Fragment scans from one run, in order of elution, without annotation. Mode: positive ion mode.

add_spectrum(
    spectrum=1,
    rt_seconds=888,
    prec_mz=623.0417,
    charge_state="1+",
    mass=[102.8729,147.0659,149.0450,167.0564,221.0847,270.6981,304.2058,400.9842,418.9961,460.9489,534.9711,545.2892,574.2643],
    y=[2,11,28,3,3,2,2,8,3,7,100,4,2]
)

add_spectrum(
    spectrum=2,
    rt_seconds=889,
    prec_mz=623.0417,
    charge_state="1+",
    mass=[401.0506,421.3018,461.0477,493.3303,534.9905,538.0735,563.3635,565.2347,579.1021,586.6597,595.1080,604.7147,605.5366,614.9707],
    y=[13,6,9,8,100,6,22,20,12,6,6,11,13,16]
)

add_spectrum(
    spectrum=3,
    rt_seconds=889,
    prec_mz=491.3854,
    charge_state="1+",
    mass=[94.0921,94.9980,137.0810,143.9408,164.9209,265.9767,357.1485,371.1639,373.1562,392.0262,402.4803,402.9860,465.0259],
    y=[16,14,13,15,100,17,46,99,15,16,19,53,17]
)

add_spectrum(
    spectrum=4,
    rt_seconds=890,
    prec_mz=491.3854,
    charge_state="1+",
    mass=[270.3170,371.2227,403.1828,404.0864,406.1026,407.0675,431.1729,433.1984,447.1393,455.2158,456.2682,473.2455,474.2261,482.9009],
    y=[18,14,25,14,20,23,44,38,16,16,16,100,30,29]
)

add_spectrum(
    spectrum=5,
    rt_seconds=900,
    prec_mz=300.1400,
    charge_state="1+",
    mass=[168.0995,212.1753,215.1680,239.2718,240.2822,241.0534,242.0916,243.0619,254.2568,255.1290,264.2147,265.2535,282.3434,283.1599],
    y=[10,6,8,4,4,6,6,7,9,8,8,4,51,100]
)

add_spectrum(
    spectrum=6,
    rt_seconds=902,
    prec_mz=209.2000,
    mass=[113.0613,135.1539,149.0989,151.1120,153.1552,163.1728,167.0617,173.1896,191.0771,191.9777],
    y=[6,5,67,7,9,11,39,6,100,3]
)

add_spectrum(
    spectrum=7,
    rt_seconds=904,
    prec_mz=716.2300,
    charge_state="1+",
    mass=[149.0453,221.0848,223.0642,225.0432,237.0798,266.9999,281.0518,285.0103,299.0621,341.0184,355.0704,359.0293,371.1018,429.0896],
    y=[9,5,14,7,66,13,26,21,14,47,100,31,4,15]
)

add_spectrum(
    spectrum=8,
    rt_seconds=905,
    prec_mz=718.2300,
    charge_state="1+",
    mass=[237.0800,238.0807,239.0761,281.0517,285.0108,341.0182,342.0192,343.0163,355.0707,356.0713,357.0684,359.0285,361.0273,431.0865],
    y=[96,28,26,28,32,45,28,48,88,44,100,23,35,24]
)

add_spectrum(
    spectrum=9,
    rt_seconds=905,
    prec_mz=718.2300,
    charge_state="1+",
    mass=[357.1322,371.1436,372.1141,373.0800,429.0908,430.1044,431.0988,445.1086,446.1220,447.1266,653.2194,668.2985,669.1952,683.2611],
    y=[9,11,8,12,20,16,41,12,10,27,12,17,100,52]
)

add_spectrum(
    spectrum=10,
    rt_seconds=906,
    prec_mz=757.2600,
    mass=[334.2885,431.1625,571.5139,597.2834,672.2145,695.4476,697.1337,699.3029,705.0052,713.7560,722.1393,725.4207,739.5040,740.5226],
    y=[37,43,39,50,44,59,44,31,36,53,39,31,100,43]
)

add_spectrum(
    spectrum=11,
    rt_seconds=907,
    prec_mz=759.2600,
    mass=[449.0934,465.3618,503.1823,527.7727,556.2820,558.2134,659.1955,673.2117,698.8050,701.3878,715.5586,733.5420,740.7922,741.4750],
    y=[28,20,33,23,33,29,22,28,21,100,28,18,19,29]
)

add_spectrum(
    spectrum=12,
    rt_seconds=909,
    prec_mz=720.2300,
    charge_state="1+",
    mass=[223.0642,225.0571,237.0797,238.0807,239.0755,342.0211,343.0167,345.0158,355.0713,356.0716,357.0683,358.0694,359.0627,361.0295],
    y=[24,18,68,30,40,19,47,19,41,33,100,49,31,28]
)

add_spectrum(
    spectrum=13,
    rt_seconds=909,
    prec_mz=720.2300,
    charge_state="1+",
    mass=[357.1541,373.0490,374.2407,375.0172,431.1579,432.0597,433.0687,447.1122,448.0585,449.1415,655.1196,669.8853,671.0768,685.1526],
    y=[6,7,8,7,26,13,30,18,9,13,10,9,100,52]
)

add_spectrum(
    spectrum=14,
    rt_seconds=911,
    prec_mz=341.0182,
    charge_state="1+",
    mass=[123.1419,181.1933,209.0732,253.2215,267.0592,281.1522,283.0295,295.1963,299.2250,305.2748,322.2981,323.1771,324.9690,326.0066],
    y=[10,7,20,10,13,30,12,9,12,13,9,69,100,73]
)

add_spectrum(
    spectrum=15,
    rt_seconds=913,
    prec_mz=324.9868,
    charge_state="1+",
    mass=[169.1037,195.0849,225.1407,237.2114,251.2599,265.1508,267.2125,278.2259,279.2154,281.1630,283.2360,289.2699,291.2577,307.0370],
    y=[6,7,8,7,7,20,14,6,13,8,8,25,8,100]
)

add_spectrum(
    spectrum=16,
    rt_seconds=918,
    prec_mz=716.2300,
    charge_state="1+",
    mass=[133.0866,169.2209,223.0648,237.0798,266.9985,281.0515,285.0109,299.0617,311.0979,341.0184,355.0706,359.0293,371.1002,429.0902],
    y=[6,5,7,64,11,21,19,13,6,43,100,31,7,12]
)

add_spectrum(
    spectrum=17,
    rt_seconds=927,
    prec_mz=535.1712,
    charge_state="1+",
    mass=[305.8747,421.2741,449.9941,450.8457,453.0732,472.3148,475.2583,477.2606,490.7990,499.2239,517.1572,518.3043,526.2900,526.9826],
    y=[8,10,10,10,13,8,33,29,14,9,100,36,14,16]
)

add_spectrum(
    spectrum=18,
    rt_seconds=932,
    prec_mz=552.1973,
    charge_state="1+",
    mass=[419.3659,466.8692,470.3122,491.8589,492.9173,494.2009,495.1306,513.7666,517.1008,521.8821,533.4333,534.4184,535.3307,543.3936],
    y=[15,19,100,63,18,30,32,15,20,17,21,44,100,21]
)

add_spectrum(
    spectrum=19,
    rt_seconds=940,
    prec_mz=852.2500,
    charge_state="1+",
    mass=[355.0718,356.0930,357.1259,371.1499,373.0809,429.0215,445.1633,447.1736,502.9706,504.0819,505.1172,579.1208,816.1765,817.1498],
    y=[18,14,15,9,6,6,8,6,8,6,10,7,14,100]
)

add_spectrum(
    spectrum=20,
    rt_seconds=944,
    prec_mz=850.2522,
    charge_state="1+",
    mass=[149.0447,223.0647,225.0442,266.9982,281.0522,285.0105,299.0616,341.0182,355.0707,359.0307,371.1016,417.7418,429.0893,813.3928],
    y=[11,14,11,17,34,29,18,43,100,19,9,5,10,6]
)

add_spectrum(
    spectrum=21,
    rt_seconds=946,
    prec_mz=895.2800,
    mass=[381.4351,501.1489,509.1791,635.5466,645.3101,729.5199,779.2009,809.9756,813.4809,821.3246,834.1500,851.3720,866.5303,868.8499],
    y=[60,85,43,70,68,79,100,88,63,48,66,44,48,81]
)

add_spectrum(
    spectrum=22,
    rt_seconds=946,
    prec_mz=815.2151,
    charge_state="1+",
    mass=[355.1157,369.2928,645.1454,683.6461,685.3620,730.2532,730.9401,752.9193,755.3215,757.1832,779.0738,780.1669,796.6830,797.6105],
    y=[35,33,20,27,18,53,26,28,55,54,38,21,58,100]
)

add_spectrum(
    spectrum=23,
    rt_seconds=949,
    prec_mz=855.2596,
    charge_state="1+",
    mass=[357.1234,358.0587,359.0582,374.2515,375.1852,507.0742,771.1382,796.1150,812.1265,818.4982,819.5899,820.4299,821.3422,838.6631],
    y=[9,16,12,7,8,9,11,11,11,7,7,21,100,15]
)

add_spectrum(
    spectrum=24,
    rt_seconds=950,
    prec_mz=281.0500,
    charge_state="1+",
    mass=[123.1279,150.0971,181.1943,205.2560,206.1992,207.0603,221.0883,223.1233,235.1469,237.0940,245.2440,253.3000,263.2248,264.1723],
    y=[10,10,10,13,14,41,23,21,18,9,29,19,100,12]
)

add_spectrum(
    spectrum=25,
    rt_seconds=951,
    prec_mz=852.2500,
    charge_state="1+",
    mass=[355.1085,356.0401,357.1401,371.0775,373.0867,429.1373,431.1933,445.2611,447.0807,503.1233,505.1028,815.4167,816.5944,817.2055],
    y=[25,10,17,7,9,6,8,10,6,8,9,6,35,100]
)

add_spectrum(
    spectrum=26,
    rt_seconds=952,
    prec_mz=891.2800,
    mass=[445.0569,532.9878,689.5007,692.0420,703.5415,705.3463,806.4089,807.0215,815.1016,833.4070,853.1063,855.6870,873.4187,874.1321],
    y=[100,38,36,36,56,60,58,88,35,35,46,42,67,46]
)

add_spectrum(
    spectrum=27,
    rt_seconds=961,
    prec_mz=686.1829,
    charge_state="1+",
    mass=[149.0449,207.0326,223.0641,225.0433,266.9994,281.0516,285.0100,297.0830,299.0621,341.0183,355.0704,359.0292,371.1020,429.0895],
    y=[3,7,59,17,9,56,16,6,36,15,100,9,5,17]
)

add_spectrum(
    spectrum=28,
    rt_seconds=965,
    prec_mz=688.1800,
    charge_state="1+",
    mass=[223.0641,224.0642,225.0476,281.0520,282.0516,283.0491,285.0103,299.0612,300.0622,301.0588,355.0702,356.0711,357.0681,431.0886],
    y=[91,23,31,69,24,44,15,46,15,27,89,51,100,17]
)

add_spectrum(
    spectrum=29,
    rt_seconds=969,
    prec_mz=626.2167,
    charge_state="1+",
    mass=[118.9561,223.0645,237.0781,266.9983,281.0511,283.2630,285.0106,299.0619,341.0185,355.0704,359.0281,369.2503,371.1043,507.4336],
    y=[6,40,8,12,35,14,23,16,25,100,12,6,6,6]
)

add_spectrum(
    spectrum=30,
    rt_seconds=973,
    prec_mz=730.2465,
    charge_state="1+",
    mass=[149.0452,221.0850,223.0643,225.0432,251.0954,266.9988,281.0519,285.0104,299.0623,341.0186,355.0704,359.0291,371.1013,429.0905],
    y=[11,7,15,11,7,15,28,22,16,54,100,34,5,20]
)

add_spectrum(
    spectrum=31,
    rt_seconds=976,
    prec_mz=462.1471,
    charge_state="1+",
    mass=[122.0461,140.9594,149.0451,150.0424,282.0462,341.0169,342.0185,359.0296,360.0302,364.8852,370.2281,430.0901,430.2173,441.2452],
    y=[4,4,18,4,4,31,100,20,55,4,4,34,4,3]
)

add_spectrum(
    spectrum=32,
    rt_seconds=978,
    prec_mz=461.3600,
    mass=[99.1226,149.0638,155.1409,167.1269,287.2647,288.1942,289.1531,303.0780,303.7093,307.2735,321.2211,401.3027,445.0926],
    y=[44,4,61,2,3,6,100,81,3,33,20,2,19]
)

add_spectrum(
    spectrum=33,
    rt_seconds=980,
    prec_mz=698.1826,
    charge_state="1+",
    mass=[149.0451,207.0326,223.0642,225.0434,266.9995,281.0518,285.0102,297.0834,299.0621,341.0185,355.0706,359.0293,367.0708,441.0901],
    y=[7,10,97,29,15,90,24,8,56,19,100,13,41,16]
)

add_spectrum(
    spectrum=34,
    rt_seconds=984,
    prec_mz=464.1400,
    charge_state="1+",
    mass=[149.0449,229.0098,238.2341,250.9580,262.2673,324.9709,333.2157,341.0139,342.0205,343.0162,359.0277,360.0326,361.0280,431.0872],
    y=[17,7,6,6,6,11,7,13,20,100,11,8,62,25]
)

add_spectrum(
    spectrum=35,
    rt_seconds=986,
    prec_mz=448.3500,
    mass=[85.1028,86.0872,99.0702,100.1038,141.0978,142.1043,148.9651,149.9585,289.0649,290.1063,307.1394,308.1532,431.0973,432.0686],
    y=[28,10,20,11,87,52,11,3,67,100,16,28,7,92]
)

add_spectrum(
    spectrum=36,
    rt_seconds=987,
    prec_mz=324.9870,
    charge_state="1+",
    mass=[123.1525,137.1750,211.1035,227.0449,241.1172,247.1522,251.1761,262.2631,265.0477,267.0131,268.9402,289.2959,293.0902,307.2335],
    y=[8,5,8,6,5,6,9,7,14,26,11,18,10,100]
)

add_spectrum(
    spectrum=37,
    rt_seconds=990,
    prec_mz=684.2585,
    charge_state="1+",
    mass=[149.0449,221.0848,223.0634,239.0967,266.9994,281.0514,285.0104,299.0615,341.0188,355.0705,359.0295,400.9857,415.0348,429.0927],
    y=[8,10,11,4,13,22,16,14,13,100,10,6,5,5]
)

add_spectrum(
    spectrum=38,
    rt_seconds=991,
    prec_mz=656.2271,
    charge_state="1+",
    mass=[237.1331,311.1302,371.1200,606.6265,607.2442],
    y=[17,3,3,11,100]
)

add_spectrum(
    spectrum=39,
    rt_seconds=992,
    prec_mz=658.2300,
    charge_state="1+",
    mass=[163.0610,237.0800,238.0806,239.0765,311.0984,313.0964],
    y=[7,100,29,39,5,4]
)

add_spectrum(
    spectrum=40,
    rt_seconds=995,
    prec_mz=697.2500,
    mass=[483.1285,567.3169,583.2308,609.0120,610.1417,612.1017,613.1620,637.2051,638.8436,639.6731,661.3687,678.8829,679.5929,680.5229],
    y=[36,25,26,69,43,64,39,58,100,41,30,97,68,88]
)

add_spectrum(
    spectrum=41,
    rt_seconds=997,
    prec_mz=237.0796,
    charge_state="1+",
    mass=[104.0216,109.1253,123.1659,159.1400,175.2234,177.1785,179.0459,181.1721,191.2077,195.0770,201.1277,209.1540,219.1482,220.1867],
    y=[43,4,5,3,5,15,15,4,9,8,5,6,100,5]
)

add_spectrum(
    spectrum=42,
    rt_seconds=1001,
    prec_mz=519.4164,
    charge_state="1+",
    mass=[329.2303,387.3288,399.4821,425.3108,431.3410,434.1573,435.0576,459.0258,461.1073,463.3156,475.1460,484.1076,501.1829,502.2789],
    y=[12,18,13,12,23,25,12,33,55,11,11,13,100,32]
)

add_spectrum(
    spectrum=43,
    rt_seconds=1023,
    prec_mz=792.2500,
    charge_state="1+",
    mass=[355.1116,371.0758,372.0333,373.0620,429.0790,430.0938,431.1331,447.1417,503.1061,504.1252,505.1193,521.1900,743.0566,757.2133],
    y=[6,7,5,6,9,9,14,10,11,13,36,8,100,25]
)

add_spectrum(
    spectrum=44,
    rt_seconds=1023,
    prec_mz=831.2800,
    mass=[337.2524,370.7032,439.3972,457.1476,533.4162,599.5602,732.6174,746.1740,749.5452,769.4706,771.1282,773.5072,795.7330,799.1475],
    y=[33,54,38,68,50,31,38,100,63,50,47,75,82,52]
)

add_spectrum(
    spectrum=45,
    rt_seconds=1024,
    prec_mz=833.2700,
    mass=[300.0385,356.2720,409.3194,687.3978,726.2995,745.3267,748.3897,769.9411,773.0121,774.1633,789.1760,797.7811,800.5121,815.7909],
    y=[21,22,29,25,33,21,32,34,100,23,30,33,20,25]
)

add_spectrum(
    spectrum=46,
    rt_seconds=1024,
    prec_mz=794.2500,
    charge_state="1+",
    mass=[357.1132,373.0964,431.2297,432.2610,433.1923,447.1814,449.1688,505.1548,506.1882,507.0898,729.0647,743.7675,745.1837,759.2522],
    y=[7,8,12,6,8,7,6,21,10,20,7,9,100,19]
)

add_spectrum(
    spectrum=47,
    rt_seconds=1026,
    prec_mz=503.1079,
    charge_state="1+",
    mass=[147.0660,149.0452,167.0556,221.0850,225.0443,239.0955,281.0519,299.0622,326.9664,341.0181,344.9771,359.0304,415.0374],
    y=[34,86,8,23,2,5,100,62,29,21,32,13,44]
)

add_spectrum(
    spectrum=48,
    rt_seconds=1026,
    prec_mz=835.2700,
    mass=[300.1528,344.0101,372.0508,497.5482,530.5106,577.4472,607.1573,737.5009,750.1327,751.2743,772.5126,775.3174,791.1810,817.6880],
    y=[32,47,38,34,34,37,48,42,47,46,43,100,57,64]
)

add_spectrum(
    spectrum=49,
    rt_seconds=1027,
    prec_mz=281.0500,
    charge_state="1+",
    mass=[123.1332,149.9721,151.1958,165.2157,194.9530,205.2447,206.1123,207.1747,221.1675,223.2338,235.1977,245.1092,263.1790,267.1733],
    y=[11,6,7,8,9,7,7,55,17,9,22,15,100,7]
)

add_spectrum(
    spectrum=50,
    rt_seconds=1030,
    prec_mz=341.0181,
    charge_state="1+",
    mass=[122.9956,183.0602,209.1877,245.0314,253.0552,263.2315,267.2478,281.1532,283.0064,295.2290,305.2623,323.0551,325.0043,325.9791],
    y=[28,15,33,12,36,12,16,39,15,14,29,100,94,69]
)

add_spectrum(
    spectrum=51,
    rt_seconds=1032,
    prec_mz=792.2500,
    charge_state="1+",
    mass=[372.2687,373.1389,429.1592,430.2242,431.1314,445.0950,447.1025,503.2032,504.3047,505.2029,521.1559,741.5832,743.1469,757.2587],
    y=[5,8,8,10,16,7,10,16,15,43,7,6,100,30]
)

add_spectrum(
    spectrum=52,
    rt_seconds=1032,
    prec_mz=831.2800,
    mass=[311.2780,401.2608,439.4954,531.4100,617.4537,661.2684,713.4404,727.7982,743.9459,746.2209,755.6961,771.2516,773.5436,813.6182],
    y=[66,24,23,26,28,26,27,40,28,100,45,70,32,54]
)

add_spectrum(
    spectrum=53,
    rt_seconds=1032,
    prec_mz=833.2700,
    mass=[353.3722,396.1288,483.5913,531.6565,605.4302,631.6855,730.3105,745.7315,749.0120,770.7761,775.3719,800.6569,803.9772,815.6599],
    y=[35,35,84,49,35,36,45,42,39,40,49,45,100,50]
)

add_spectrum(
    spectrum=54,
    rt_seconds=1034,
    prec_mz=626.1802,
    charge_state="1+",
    mass=[147.0666,149.0453,163.0611,221.0853,237.0802,344.9791,371.0661,400.9855,415.0376,416.9795,418.9966,431.0331,489.0577,593.1273],
    y=[9,24,20,9,19,4,5,100,4,10,31,6,4,6]
)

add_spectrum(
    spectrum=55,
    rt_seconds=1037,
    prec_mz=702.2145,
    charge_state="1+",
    mass=[455.8638,503.3542,595.1377,596.4578,617.0751,642.0110,643.0215,644.2384,651.2112,664.8040,667.2289,683.6066,684.6266,685.5101],
    y=[14,51,88,19,35,27,21,26,15,13,44,48,62,100]
)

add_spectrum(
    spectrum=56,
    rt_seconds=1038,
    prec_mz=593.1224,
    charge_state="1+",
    mass=[147.0661,149.0452,163.0610,221.0847,237.0799,281.0518,297.0471,326.9667,344.9773,371.0662,400.9854,416.9809,418.9963,431.0333],
    y=[8,27,18,11,14,7,5,5,6,8,100,12,27,4]
)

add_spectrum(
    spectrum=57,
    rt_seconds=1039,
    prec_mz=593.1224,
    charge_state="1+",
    mass=[371.1799,400.9555,401.9725,414.9655,488.9921,490.0313,505.0456,533.3032,535.3176,575.3307,584.7834],
    y=[2,39,3,4,100,13,12,4,2,5,7]
)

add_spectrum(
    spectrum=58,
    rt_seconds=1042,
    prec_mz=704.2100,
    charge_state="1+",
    mass=[557.0215,576.0902,619.1938,620.0792,628.9374,641.0175,644.0554,644.7181,645.9118,668.5355,685.7099,686.4922,687.4617,695.4095],
    y=[31,31,72,30,37,31,31,44,37,54,89,93,100,55]
)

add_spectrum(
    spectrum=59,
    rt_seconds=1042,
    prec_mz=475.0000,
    mass=[113.0884,141.0981,148.9920,155.1902,169.1544,289.1549,303.2610,307.1546,317.3065,321.2473,335.1742,415.1750,417.2199,457.2327],
    y=[24,57,12,38,39,100,52,25,51,20,23,14,15,33]
)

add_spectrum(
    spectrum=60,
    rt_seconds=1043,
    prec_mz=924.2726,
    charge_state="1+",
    mass=[149.0451,221.0838,223.0637,225.0433,266.9995,281.0517,285.0104,299.0622,341.0185,355.0706,359.0293,371.1026,415.0389,429.0878],
    y=[14,7,13,11,19,31,28,19,53,100,28,5,5,9]
)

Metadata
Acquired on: LTQ Velos ETD
Study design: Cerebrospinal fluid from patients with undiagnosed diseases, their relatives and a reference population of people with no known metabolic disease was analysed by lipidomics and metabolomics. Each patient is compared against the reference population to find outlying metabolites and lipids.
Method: LC-MS/MS lipidomics, positive mode
Run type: blank
Title: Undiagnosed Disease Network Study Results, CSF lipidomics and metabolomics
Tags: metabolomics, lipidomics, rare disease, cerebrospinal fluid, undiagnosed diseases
